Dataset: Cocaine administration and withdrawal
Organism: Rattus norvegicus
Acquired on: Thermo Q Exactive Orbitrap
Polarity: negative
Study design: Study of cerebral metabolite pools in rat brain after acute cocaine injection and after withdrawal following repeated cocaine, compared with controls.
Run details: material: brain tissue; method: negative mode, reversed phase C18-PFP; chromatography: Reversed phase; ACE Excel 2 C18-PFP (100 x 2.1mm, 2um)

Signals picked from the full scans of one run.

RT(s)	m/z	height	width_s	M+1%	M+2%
325	381.2	4.4e4	2	-	-
326	560.8	9.7e5	2	56	-
326	522.2	6.8e5	2	38	6
326	584.5	1.9e5	2	-	-
326	534.8	1.2e5	2	-	-
326	611.0	1.2e5	2	-	-
326	662.6	9.3e4	2	-	-
326	585.1	7.0e4	2	-	-
326	635.1	6.7e4	1	51	-
326	955.8	5.9e4	3	-	-
326	317.3	5.2e4	3	-	-
326	544.4	5.0e4	2	-	-
326	315.1	4.9e4	2	-	-
326	285.4	4.8e4	3	-	-
326	832.6	4.0e4	4	-	-
326	255.2	7.0e7	2	17	2
326	305.3	1.0e7	2	24	3
326	510.9	1.0e7	2	22	3
326	560.6	1.4e6	3	39	-
326	300.9	8.2e5	2	-	-
326	597.4	3.3e5	2	54	-
326	610.7	1.3e5	3	-	-
326	346.4	9.3e4	4	36	-
326	446.5	6.0e4	3	37	-
327	351.2	2.1e5	2	32	17
327	878.6	1.9e5	2	40	27
327	606.8	1.1e5	2	-	-
327	902.4	5.9e4	5	-	-
327	847.3	5.3e4	2	-	-
327	973.4	5.1e4	2	-	-
327	849.5	5.0e4	3	41	-
327	473.4	2.5e6	2	22	7
327	293.3	2.7e5	2	13	-
327	509.3	1.2e5	2	-	-
327	586.1	6.6e4	4	-	-
327	536.8	6.8e5	2	-	-
327	587.3	6.7e4	3	-	-
328	328.0	4.2e5	2	-	-
328	267.3	2.9e5	2	-	-
328	588.2	7.4e4	2	-	-
328	855.5	7.3e4	2	-	-
328	810.6	6.6e4	2	-	-
328	536.2	6.5e4	4	-	-
328	728.5	4.3e4	3	54	-
328	433.4	4.3e4	2	-	-
328	717.8	4.1e4	3	-	-
328	281.3	1.1e8	2	18	2
328	562.9	1.7e7	2	35	6
328	585.6	1.9e5	2	-	-
328	498.4	1.4e5	2	-	-
328	313.4	8.2e4	2	-	-
328	548.5	6.1e4	2	-	-
328	299.3	5.2e4	2	-	-
328	899.8	4.7e4	2	-	-
328	628.3	4.0e4	3	-	-
329	561.9	1.8e6	3	-	-
329	327.0	1.1e6	2	-	-
329	613.2	1.5e5	3	55	-
329	378.9	1.1e5	2	34	-
329	726.8	8.1e4	3	58	-
329	365.2	7.7e4	2	-	-
329	393.0	5.2e4	3	-	-
329	627.5	5.0e4	3	-	-
329	884.8	4.1e4	3	-	-
329	551.0	2.4e5	2	-	-
329	640.5	1.5e5	2	51	-
329	612.6	1.4e5	2	-	-
329	393.4	1.1e5	2	-	-
329	928.6	5.2e4	3	-	-
329	661.9	4.6e4	4	-	-
329	331.3	3.4e6	2	23	-
329	717.5	5.4e4	6	-	-
329	662.8	5.1e4	2	-	-
329	403.4	4.8e4	2	-	-
330	269.3	4.0e6	4	17	3
330	248.2	2.2e5	2	21	-
330	302.6	9.3e4	2	-	-
330	315.1	8.4e4	3	-	-
330	833.5	6.1e5	6	50	14
330	874.3	1.9e5	18	-	-
331	887.2	1.8e5	19	-	-
331	319.3	8.8e4	2	20	-
331	314.8	4.0e4	2	33	-
331	205.1	9.2e5	2	18	-
331	450.3	2.4e5	2	20	5
331	307.3	9.2e5	2	23	4
332	476.4	8.4e4	2	34	-
332	894.9	5.8e4	8	-	-
332	888.2	1.1e5	7	-	-
333	357.3	9.8e4	2	21	-
333	647.7	9.3e4	11	-	-
333	872.7	9.5e4	5	-	-
333	295.3	8.0e5	2	23	5
333	889.2	8.2e4	5	-	-
334	500.3	1.5e5	2	39	10
334	850.5	4.7e4	4	57	23
334	394.5	4.1e4	2	40	-
335	476.3	4.0e5	2	21	8
335	873.3	3.7e5	17	-	-
335	318.5	2.4e7	2	18	2
